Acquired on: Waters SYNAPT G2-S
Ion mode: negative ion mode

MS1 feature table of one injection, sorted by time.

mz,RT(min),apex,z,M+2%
354.988,5.48,6.9e2,-,-
195.047,5.48,5.4e2,-,-
283.052,5.48,5.1e2,-,-
321.039,5.48,3.3e2,-,-
221.079,5.50,5.1e3,-,-
217.017,5.50,1.7e3,-,-
243.123,5.50,1.7e3,-,-
319.045,5.50,1.2e3,-,-
341.027,5.50,6.1e2,-,-
452.954,5.50,5.8e2,-,-
237.054,5.50,5.5e2,-,-
285.169,5.50,5.3e2,-,-
211.097,5.50,4.8e2,-,-
225.113,5.50,4.6e2,-,-
571.108,5.50,4.3e2,-,-
225.055,5.50,4.3e2,-,-
370.982,5.50,4.2e2,-,-
137.097,5.50,4.1e2,-,-
113.024,5.52,1.4e3,-,-
175.025,5.52,1.4e3,-,-
527.078,5.52,1.3e3,1,-
491.026,5.52,1.1e3,-,-
351.049,5.52,7.5e2,-,-
280.117,5.52,7.0e2,-,-
439.065,5.52,6.5e2,-,-
410.126,5.54,4.3e3,1,-
395.169,5.54,2.6e3,1,-
557.129,5.54,1.4e3,1,-
149.024,5.54,9.6e2,-,-
287.106,5.54,7.2e2,-,-
272.150,5.54,7.1e2,-,-
350.996,5.54,5.8e2,-,-
219.105,5.54,3.9e2,-,-
530.068,5.54,3.9e2,-,-
145.931,5.54,3.7e2,-,-
387.164,5.56,2.7e3,-,-
377.181,5.56,1.0e3,-,-
251.128,5.56,5.0e2,-,-
310.105,5.56,3.9e2,-,-
186.929,5.56,3.4e2,-,-
453.195,5.56,3.3e2,-,-
579.112,5.56,3.2e2,-,-
273.169,5.58,8.5e2,-,-
379.140,5.58,6.5e2,-,-
254.855,5.58,3.3e2,-,-
286.166,5.58,3.0e2,-,-
459.091,5.59,1.8e3,-,-
214.144,5.59,4.7e2,-,-
415.194,5.59,3.6e2,-,-
242.139,5.61,4.2e3,-,-
407.005,5.61,2.5e3,1,-
116.035,5.61,1.5e3,-,-
270.134,5.61,1.3e3,-,-
459.230,5.61,8.4e2,-,-
411.166,5.61,6.7e2,-,-
259.096,5.61,5.9e2,-,-
362.087,5.61,5.4e2,-,-
240.123,5.61,4.1e2,-,-
421.077,5.61,3.6e2,-,-
269.045,5.63,3.9e3,1,-
397.145,5.63,2.1e3,-,-
196.098,5.63,2.0e3,-,-
447.126,5.63,1.9e3,-,-
511.081,5.63,1.0e3,-,-
495.112,5.63,8.3e2,-,-
345.154,5.63,7.9e2,-,-
306.994,5.63,5.0e2,-,-
365.033,5.63,4.5e2,-,-
274.080,5.63,4.4e2,-,-
409.186,5.63,3.1e2,-,-
267.065,5.64,2.2e3,-,-
445.074,5.64,1.0e3,-,-
413.178,5.64,1.0e3,-,-
477.138,5.64,9.3e2,-,-
563.044,5.64,6.8e2,-,-
252.042,5.64,6.0e2,-,-
431.192,5.64,5.4e2,-,-
254.139,5.66,1.0e3,-,-
387.199,5.66,6.2e2,-,-
229.145,5.66,4.3e2,-,-
399.163,5.66,3.8e2,-,-
358.131,5.68,4.4e3,-,-
245.138,5.68,2.6e3,1,-
547.071,5.68,2.5e3,-,-
273.076,5.68,2.4e3,-,-
343.116,5.68,2.2e3,-,-
471.087,5.68,1.9e3,-,-
166.087,5.68,1.2e3,-,-
415.186,5.68,1.1e3,1,-
373.185,5.68,1.1e3,-,-
431.224,5.68,8.8e2,1,-
299.186,5.68,8.6e2,-,-
569.054,5.68,8.5e2,-,-
349.163,5.68,8.2e2,1,-
373.127,5.71,5.1e3,1,-
221.079,5.71,4.9e3,-,-
507.147,5.71,2.5e3,1,-
427.158,5.71,1.9e3,-,-
479.099,5.71,1.8e3,-,-
445.241,5.71,1.4e3,-,-
